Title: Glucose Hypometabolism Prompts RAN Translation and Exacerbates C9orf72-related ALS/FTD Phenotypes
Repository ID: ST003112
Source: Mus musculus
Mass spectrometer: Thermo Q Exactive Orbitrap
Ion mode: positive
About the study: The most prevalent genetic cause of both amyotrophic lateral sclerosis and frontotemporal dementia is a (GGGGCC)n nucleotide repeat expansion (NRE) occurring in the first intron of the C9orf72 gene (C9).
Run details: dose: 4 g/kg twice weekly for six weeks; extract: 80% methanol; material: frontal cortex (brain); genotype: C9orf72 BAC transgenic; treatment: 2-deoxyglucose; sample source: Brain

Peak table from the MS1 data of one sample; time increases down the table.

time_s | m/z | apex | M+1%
487 | 605.828 | 4.6e4 | 68
487 | 73.084 | 3.5e4 | -
488 | 116.066 | 2.2e5 | 14
488 | 182.084 | 1.5e5 | -
488 | 113.071 | 1.2e5 | -
488 | 287.116 | 8.1e4 | -
488 | 371.239 | 8.0e4 | -
488 | 174.148 | 6.1e4 | -
488 | 488.194 | 5.9e4 | -
488 | 156.101 | 4.8e4 | -
488 | 365.637 | 4.8e4 | -
488 | 176.164 | 4.1e4 | -
488 | 131.118 | 3.9e4 | -
488 | 208.074 | 3.6e4 | -
489 | 503.214 | 2.1e5 | -
489 | 248.134 | 1.4e5 | -
489 | 116.076 | 1.3e5 | -
489 | 219.018 | 1.1e5 | -
489 | 163.053 | 9.2e4 | -
489 | 146.081 | 9.2e4 | -
489 | 139.086 | 8.3e4 | -
489 | 481.232 | 7.6e4 | -
489 | 172.169 | 7.1e4 | -
489 | 208.990 | 5.7e4 | -
489 | 364.134 | 5.2e4 | -
489 | 172.133 | 5.1e4 | -
489 | 390.135 | 4.3e4 | -
489 | 185.064 | 3.8e4 | -
489 | 684.200 | 3.6e4 | -
489 | 183.061 | 3.6e4 | -
490 | 249.071 | 3.4e5 | 14
490 | 443.182 | 3.3e5 | 15
490 | 267.133 | 1.7e5 | -
490 | 271.053 | 1.5e5 | -
490 | 327.007 | 1.0e5 | -
490 | 322.053 | 9.8e4 | -
490 | 302.206 | 9.0e4 | -
490 | 335.189 | 8.6e4 | -
490 | 307.038 | 8.5e4 | -
490 | 285.056 | 7.5e4 | -
490 | 287.027 | 6.6e4 | -
490 | 488.223 | 5.8e4 | -
490 | 276.065 | 5.7e4 | -
490 | 401.652 | 5.2e4 | -
490 | 342.151 | 4.3e4 | -
491 | 421.200 | 5.3e5 | 13
491 | 510.205 | 1.9e5 | -
491 | 104.118 | 1.4e5 | -
491 | 128.070 | 9.0e4 | -
491 | 220.070 | 8.9e4 | -
491 | 327.157 | 7.0e4 | -
491 | 245.160 | 6.9e4 | -
491 | 307.083 | 5.0e4 | -
491 | 132.065 | 4.9e4 | -
491 | 149.059 | 3.8e4 | -
493 | 70.065 | 4.7e5 | -
493 | 296.109 | 2.0e5 | -
493 | 117.067 | 2.0e5 | -
493 | 104.098 | 1.5e5 | -
493 | 560.226 | 1.4e5 | -
493 | 496.199 | 7.6e4 | -
493 | 851.373 | 6.8e4 | -
493 | 74.778 | 6.6e4 | -
493 | 836.354 | 4.0e4 | -
493 | 186.087 | 3.9e4 | -
494 | 300.114 | 5.1e5 | -
494 | 575.246 | 5.0e5 | 16
494 | 553.264 | 5.0e5 | 16
494 | 116.074 | 2.1e5 | -
494 | 116.065 | 1.4e5 | -
494 | 255.064 | 1.2e5 | -
494 | 158.092 | 1.1e5 | -
494 | 239.086 | 8.5e4 | -
494 | 651.231 | 8.1e4 | -
494 | 392.199 | 5.0e4 | -
495 | 278.133 | 5.8e5 | -
495 | 582.208 | 1.7e5 | -
495 | 829.392 | 1.1e5 | -
495 | 434.174 | 1.1e5 | -
495 | 181.162 | 9.2e4 | -
495 | 316.088 | 7.2e4 | -
495 | 359.126 | 5.4e4 | -
495 | 273.155 | 5.0e4 | -
495 | 168.094 | 4.9e4 | -
495 | 183.024 | 4.3e4 | -
496 | 223.058 | 1.9e5 | -
496 | 572.238 | 6.7e4 | 38
496 | 277.156 | 5.5e4 | -
496 | 285.095 | 5.1e4 | -
496 | 565.264 | 4.9e4 | -
496 | 135.055 | 4.6e4 | -
497 | 375.103 | 4.2e5 | 11
497 | 307.146 | 1.3e5 | -
497 | 240.065 | 5.5e4 | -
497 | 198.025 | 5.0e4 | -
498 | 306.080 | 2.9e5 | -
498 | 289.136 | 1.9e5 | -
498 | 149.117 | 9.4e4 | -
498 | 457.106 | 6.1e4 | -
500 | 106.113 | 3.4e5 | -
